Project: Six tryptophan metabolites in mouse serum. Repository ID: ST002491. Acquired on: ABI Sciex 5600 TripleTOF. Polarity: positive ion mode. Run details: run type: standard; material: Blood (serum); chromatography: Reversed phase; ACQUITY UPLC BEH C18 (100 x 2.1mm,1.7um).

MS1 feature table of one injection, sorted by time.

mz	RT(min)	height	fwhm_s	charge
797.5898	13.94	3.7e3	60	-
810.0926	13.94	3.4e3	34	-
828.5619	13.94	2.1e3	44	-
796.0819	13.94	1.4e3	16	-
702.5446	13.94	1.3e3	28	-
814.0561	13.99	2.1e3	41	-
848.5544	13.99	1.8e3	26	-
809.6426	13.99	1.4e3	18	-
798.0913	13.99	1.3e3	57	-
397.8339	13.99	1.2e3	44	-
627.5324	13.99	1.2e3	44	-
363.1579	13.99	1.1e3	21	-
754.5449	13.99	9.2e2	23	-
768.5643	14.03	4.5e3	23	-
820.5808	14.03	3.2e3	21	2
823.6127	14.03	1.9e3	18	-
876.5656	14.03	1.8e3	57	-
809.0172	14.03	1.5e3	57	-
423.7625	14.03	1.0e3	65	-
759.6345	14.07	3.4e3	54	-
784.0870	14.07	2.9e3	26	-
850.5673	14.07	2.2e3	23	-
856.5816	14.07	1.6e3	44	-
806.0715	14.07	1.3e3	75	-
770.6007	14.12	2.8e3	70	-
813.6780	14.12	2.1e3	21	-
807.5715	14.12	1.7e3	18	-
890.5157	14.12	1.3e3	28	-
391.2780	14.12	1.0e3	28	-
798.1030	14.12	9.7e2	16	-
861.5631	14.12	9.3e2	23	-
815.6234	14.16	4.2e3	129	-
720.5858	14.16	2.4e3	36	-
787.6733	14.16	2.3e3	28	-
365.1360	14.16	2.1e3	16	-
83.9965	14.16	1.6e3	282	-
388.2130	14.16	1.5e3	16	-
413.2760	14.16	1.5e3	23	-
838.6279	14.16	1.4e3	18	-
796.7471	14.16	1.4e3	57	-
912.5273	14.16	1.3e3	85	1
421.2673	14.16	1.1e3	93	-
875.5760	14.16	1.1e3	21	-
894.9944	14.20	4.9e3	91	-
337.1670	14.20	2.6e3	303	-
804.5785	14.20	2.0e3	16	-
839.0646	14.20	2.0e3	18	2
815.5519	14.20	1.8e3	23	-
184.0754	14.20	1.1e3	13	-
840.9476	14.20	9.6e2	18	-
422.2649	14.25	2.8e3	212	-
819.5803	14.25	2.2e3	23	-
806.5686	14.25	2.1e3	65	-
780.5774	14.25	1.7e3	13	-
750.5976	14.25	1.4e3	18	-
850.5496	14.25	1.3e3	10	-
425.7833	14.25	1.3e3	49	-
773.6501	14.25	1.1e3	26	-
812.6720	14.29	3.4e3	23	-
771.6011	14.29	1.8e3	21	-
420.2589	14.29	1.8e3	28	2
799.6604	14.29	1.7e3	31	-
793.5580	14.29	1.7e3	39	-
776.5999	14.29	1.5e3	57	-
798.6469	14.29	1.3e3	23	-
395.2205	14.29	1.1e3	18	-
753.5694	14.29	1.1e3	16	-
901.5804	14.29	9.5e2	16	-
423.2605	14.33	2.9e3	10	-
796.5816	14.33	2.8e3	31	-
817.5797	14.33	2.8e3	18	2
828.5545	14.33	1.7e3	34	-
759.6225	14.33	1.6e3	18	-
810.0704	14.33	1.4e3	23	-
810.0265	14.33	1.4e3	18	-
822.0875	14.33	1.3e3	34	-
906.5686	14.33	1.1e3	23	-
721.5839	14.33	1.1e3	13	-
399.2500	14.38	2.7e4	8	-
718.5346	14.38	1.6e3	78	-
871.8681	14.38	1.5e3	10	-
785.1219	14.38	1.5e3	21	-
824.6214	14.38	1.4e3	28	-
504.3445	14.38	1.3e3	44	-
357.2576	14.38	1.2e3	16	-
849.6155	14.38	9.2e2	73	-
822.6230	14.42	2.7e3	44	-
840.0666	14.42	2.3e3	52	2
819.5951	14.42	2.1e3	49	-
759.5719	14.42	1.7e3	16	-
842.4024	14.42	1.5e3	28	-
796.7693	14.42	1.3e3	26	-
900.5636	14.42	1.3e3	54	-
577.5196	14.42	9.2e2	28	-
821.8890	14.42	9.1e2	28	-
784.0984	14.46	3.1e3	13	-
752.5584	14.46	2.6e3	41	-
828.0739	14.46	2.2e3	21	-
838.5554	14.46	2.0e3	57	2
838.6180	14.46	1.9e3	57	-
801.5610	14.46	1.9e3	13	-
768.5874	14.46	1.7e3	18	-
800.5593	14.46	1.7e3	13	-
890.5287	14.46	1.6e3	52	-
856.5757	14.46	1.5e3	21	-
804.5945	14.46	1.2e3	21	-
807.5612	14.46	1.0e3	18	-
909.5094	14.46	9.9e2	21	-
815.0580	14.51	3.6e3	75	-
435.2665	14.51	1.9e3	117	-
801.6117	14.51	1.8e3	23	-
745.5888	14.51	1.0e3	13	-
811.6017	14.55	7.3e5	13	-
339.1753	14.55	2.1e3	26	-
897.1057	14.55	1.7e3	41	-
603.5396	14.55	1.6e3	16	-
469.1851	14.59	6.7e3	13	1
901.5707	14.59	2.3e3	13	-
748.6075	14.59	1.8e3	18	-
800.6665	14.59	1.6e3	41	-
371.1008	14.59	1.6e3	18	-
843.4627	14.59	1.5e3	21	-
908.5070	14.59	1.4e3	34	-
126.9599	14.59	1.1e3	62	-
889.5206	14.59	1.1e3	44	-
855.5345	14.59	9.0e2	23	-
827.5613	14.63	4.3e3	75	-
848.6161	14.63	1.7e3	36	-
748.5881	14.63	1.6e3	39	-
338.1710	14.63	1.4e3	18	-
726.5471	14.63	1.2e3	26	-
436.2587	14.63	1.0e3	31	-
785.0889	14.68	2.3e3	18	1
816.5731	14.68	1.9e3	23	-
862.6245	14.68	1.6e3	18	-
813.5581	14.68	1.6e3	23	2
797.6196	14.72	3.4e3	47	-
434.7639	14.72	2.8e3	163	-
817.5688	14.72	2.6e3	28	-
839.5597	14.72	1.8e3	39	-
892.8776	14.72	1.3e3	36	-
805.5818	14.72	1.2e3	47	-
784.0952	14.76	3.4e3	28	-
720.5928	14.76	2.6e3	31	1
850.5792	14.76	2.3e3	21	-
828.5644	14.76	1.9e3	98	1
808.0253	14.76	1.8e3	16	-
791.6159	14.76	1.8e3	28	-
780.5612	14.76	1.3e3	23	-
898.1517	14.76	1.2e3	21	-
802.0525	14.76	1.2e3	21	-
833.0831	14.76	1.0e3	54	-
834.6486	14.76	1.0e3	34	-
816.0587	14.81	2.4e3	67	-
826.5846	14.81	2.2e3	28	-
776.6130	14.81	1.3e3	23	-
828.6034	14.81	9.9e2	18	-
435.7618	14.81	9.7e2	23	-
820.6172	14.85	4.3e3	129	-
747.6062	14.85	4.1e3	220	-
284.2949	14.85	2.1e3	16	-
773.6403	14.85	1.7e3	16	-
876.5442	14.85	1.1e3	18	-
800.5461	14.85	1.1e3	13	-
787.6015	14.89	9.4e5	57	-
822.0910	14.89	1.8e3	13	2
819.5817	14.89	1.7e3	18	-
771.6115	14.89	1.6e3	67	-
786.6649	14.89	1.5e3	13	-
806.5794	14.89	1.5e3	18	-
371.3206	14.89	1.2e3	16	-
848.5336	14.89	1.1e3	16	-
776.5533	14.94	2.4e3	26	-
872.5606	14.94	1.2e3	10	-
760.6478	14.94	1.1e3	47	-
918.0892	14.94	1.1e3	23	-
811.6671	14.98	4.5e3	18	-
758.5660	14.98	3.6e3	67	-
810.0890	14.98	1.9e3	26	-
801.5695	14.98	1.8e3	23	-
861.6237	14.98	1.5e3	18	-
406.3386	14.98	1.4e3	21	-
816.6342	14.98	1.2e3	23	-
432.2652	14.98	1.1e3	47	-
861.0481	14.98	9.8e2	18	-
827.0666	15.02	2.8e3	16	-
824.6153	15.02	1.9e3	13	-
363.1623	15.02	1.0e3	26	-
820.8788	15.07	1.9e3	21	-
848.5563	15.07	1.8e3	57	-
420.2666	15.07	1.7e3	41	-
754.5690	15.11	1.5e3	18	-
702.5461	15.11	1.4e3	28	-
889.5159	15.11	1.4e3	28	-
811.0283	15.11	1.0e3	23	-
678.4765	15.11	1.0e3	8	-
808.0174	15.15	2.6e3	23	-
820.5792	15.15	2.4e3	18	-
770.5603	15.15	1.9e3	18	-
816.5574	15.15	1.7e3	54	-
876.5561	15.15	1.7e3	16	-
399.2447	15.15	9.6e2	13	-
708.5107	15.15	9.3e2	34	-
759.5668	15.20	2.5e3	13	-
763.5985	15.20	2.4e3	16	-
860.6131	15.24	2.3e3	109	-
840.5618	15.24	2.2e3	16	-
821.5877	15.24	2.2e3	18	-
802.5875	15.24	1.8e3	10	-
777.5595	15.24	1.7e3	60	-
726.5394	15.24	9.3e2	49	1
790.5292	15.24	9.3e2	21	-
776.5980	15.28	2.1e3	21	-
810.0918	15.28	2.1e3	18	-
809.0843	15.28	2.1e3	13	-
811.0977	15.28	1.9e3	23	-
823.6045	15.28	1.8e3	21	-
800.5640	15.28	1.1e3	23	-
877.5725	15.28	1.1e3	31	-
798.6420	15.28	1.0e3	16	-
728.5602	15.33	1.0e3	23	-
806.5760	15.37	1.8e3	34	-
908.5202	15.37	1.6e3	26	-
838.5682	15.37	1.3e3	60	-
524.3682	15.37	1.2e3	44	-
822.6349	15.41	2.4e3	23	-
876.5732	15.41	2.0e3	34	-
812.6991	15.41	1.8e3	21	-
750.5983	15.41	1.6e3	21	-
793.5579	15.41	1.5e3	13	-
822.0863	15.41	1.5e3	31	-
122.0958	15.41	1.4e3	342	-
786.1053	15.41	1.0e3	13	-
780.5697	15.41	9.3e2	13	-
435.7674	15.45	1.4e3	65	-
443.3359	15.45	1.3e3	34	-
797.6158	15.50	3.6e3	34	-
814.5594	15.50	2.5e3	142	-
757.5449	15.50	1.4e3	23	-
664.4523	15.50	1.2e3	10	-
577.5214	15.50	1.2e3	31	-
791.6031	15.50	1.1e3	16	-
830.5739	15.50	9.2e2	36	-
799.6006	15.54	3.2e3	119	-
838.6292	15.54	1.8e3	57	-
912.5212	15.54	1.6e3	16	-
823.6346	15.54	1.6e3	16	-
871.8837	15.54	1.6e3	18	-
763.5889	15.54	1.5e3	18	-
838.5555	15.54	1.1e3	36	-
821.6215	15.58	3.7e3	21	-
809.0789	15.58	2.6e3	23	-
745.5553	15.58	2.5e3	73	-
802.5985	15.58	1.5e3	18	-
846.6210	15.58	1.4e3	18	-
371.3189	15.58	1.1e3	28	-
806.5654	15.63	2.4e3	31	-
808.0328	15.63	1.6e3	26	-
737.5749	15.63	1.1e3	18	-
800.6040	15.67	2.8e3	23	-
785.0957	15.67	2.7e3	10	-
876.5488	15.67	2.1e3	21	-
776.6078	15.67	1.7e3	26	-
795.5663	15.67	1.4e3	23	-
408.3707	15.67	1.4e3	13	-
848.6191	15.67	1.4e3	34	-
788.5389	15.67	1.2e3	26	-
833.0813	15.67	1.1e3	10	-
353.1570	15.67	1.0e3	44	-
406.3364	15.67	9.7e2	41	-
423.7622	15.67	9.4e2	26	-
341.2670	15.67	9.4e2	13	-
429.3183	15.71	3.8e3	16	-
385.2919	15.71	3.4e3	16	-
820.5793	15.71	2.0e3	52	-
861.6141	15.71	1.8e3	67	-
801.5539	15.71	1.6e3	36	-
890.5314	15.71	1.3e3	31	-
831.5659	15.71	1.0e3	21	-
473.3463	15.76	1.8e3	16	-
810.0307	15.76	1.3e3	34	-
726.5384	15.76	1.2e3	16	-
824.5651	15.76	1.2e3	18	-
865.5234	15.76	9.3e2	36	-
908.5048	15.80	2.4e3	57	-
718.5659	15.80	1.4e3	21	-
380.3394	15.80	1.4e3	18	-
424.3647	15.80	1.2e3	18	-
339.1815	15.80	1.1e3	34	-
794.5659	15.84	2.1e3	34	-
339.1643	15.84	1.3e3	91	-
768.5954	15.84	1.2e3	13	-
808.6512	15.84	1.1e3	18	-
776.5533	15.89	2.1e3	21	-
818.0701	15.89	1.8e3	21	-
890.5217	15.89	1.3e3	39	-
309.1313	15.89	1.3e3	78	-
827.5889	15.89	1.2e3	18	-
841.5831	15.89	1.2e3	16	-
817.0587	15.89	1.1e3	23	-
776.5913	15.89	1.1e3	18	-
821.0842	15.93	1.8e3	70	2
897.1073	15.93	1.3e3	60	-
425.7782	15.93	1.3e3	21	-
728.5578	15.93	1.2e3	18	-
824.6281	15.93	1.1e3	39	-
819.5908	15.97	2.5e3	60	-
819.8627	15.97	2.4e3	52	-
815.5570	15.97	2.3e3	31	2
876.5694	15.97	1.8e3	18	-
839.0553	15.97	1.3e3	13	-
800.6044	16.02	2.1e3	16	-
577.5137	16.02	1.5e3	26	-
823.6431	16.02	1.4e3	18	-
806.0697	16.02	1.3e3	54	-
851.5768	16.02	1.1e3	10	-
802.5521	16.02	9.0e2	36	-
798.5981	16.06	6.1e3	293	-
823.6018	16.06	1.8e3	47	-
784.1196	16.06	1.5e3	23	-
420.7674	16.06	1.1e3	47	-
432.2576	16.06	1.0e3	26	-
748.6088	16.10	2.7e3	16	-
838.5558	16.10	2.2e3	16	-
823.6093	16.10	1.6e3	23	-
824.5534	16.10	1.3e3	18	1
846.6322	16.10	1.2e3	26	-
603.5278	16.10	1.1e3	26	-
861.6231	16.10	1.1e3	16	-
810.0922	16.15	3.3e3	21	1
808.0380	16.15	2.3e3	18	-
435.2641	16.15	1.8e3	28	-
763.5904	16.15	1.3e3	13	-
799.6656	16.19	3.0e3	207	-
794.5676	16.19	2.3e3	16	-
361.1663	16.19	2.1e3	34	-
748.5908	16.19	2.1e3	57	-
627.5339	16.19	1.8e3	73	-
397.3313	16.19	1.5e3	93	2
363.1614	16.19	1.1e3	54	-
420.2607	16.19	9.8e2	36	-
866.5274	16.23	1.7e3	13	-
862.6220	16.23	1.6e3	13	-
780.5783	16.23	1.3e3	47	-
243.8839	16.23	1.1e3	49	-
932.5068	16.27	2.9e3	26	-
809.0864	16.27	2.3e3	21	-
808.0208	16.27	2.2e3	31	-
726.5374	16.27	2.1e3	13	1
802.5793	16.27	1.2e3	16	-
804.6069	16.27	1.0e3	16	-
778.5713	16.32	4.6e3	215	-
849.5544	16.32	1.3e3	10	-
857.5749	16.32	1.2e3	13	-
822.6090	16.36	4.0e3	26	-
744.5528	16.36	3.5e3	145	-
858.5792	16.36	1.9e3	23	-
743.5844	16.36	1.6e3	31	-
816.6204	16.36	1.1e3	23	-
750.5448	16.36	1.0e3	31	-
805.5881	16.36	9.5e2	21	-
826.5630	16.40	3.3e3	44	-
776.5570	16.40	2.1e3	52	-
862.6335	16.40	1.9e3	10	-
927.5306	16.40	1.5e3	18	-
807.5668	16.40	1.4e3	41	-
425.2800	16.40	1.3e3	62	-
796.5790	16.45	1.8e3	31	-
801.5555	16.45	1.4e3	65	-
808.0501	16.45	1.1e3	16	-
815.5655	16.49	2.0e3	13	-
833.0828	16.49	1.6e3	39	-
818.0826	16.49	1.1e3	23	-
421.2639	16.49	1.1e3	16	-
805.5656	16.49	1.0e3	49	-
756.5489	16.53	4.2e3	96	-
828.5502	16.53	1.6e3	36	-
830.0584	16.53	1.3e3	18	-
800.5541	16.53	1.1e3	13	-
773.6474	16.53	9.9e2	54	-
746.6032	16.58	8.8e3	259	-
784.0956	16.58	3.2e3	36	-
808.0139	16.58	2.1e3	16	-
718.5716	16.58	1.2e3	26	-
796.7590	16.58	1.0e3	18	-
800.6106	16.62	3.1e3	13	-
791.6143	16.62	1.4e3	10	-
769.5853	16.62	1.4e3	47	-
420.7639	16.62	1.3e3	21	-
748.5770	16.62	1.1e3	16	-
826.5944	16.66	1.8e3	21	-
753.5603	16.66	1.4e3	80	-
391.2838	16.66	1.1e3	26	-
637.5521	16.66	9.6e2	28	-
744.5954	16.66	9.2e2	23	-
908.5013	16.71	2.4e3	36	-
817.5721	16.71	1.9e3	83	-
839.5547	16.71	1.9e3	18	-
737.5722	16.71	1.7e3	28	-
910.5114	16.71	1.0e3	16	-
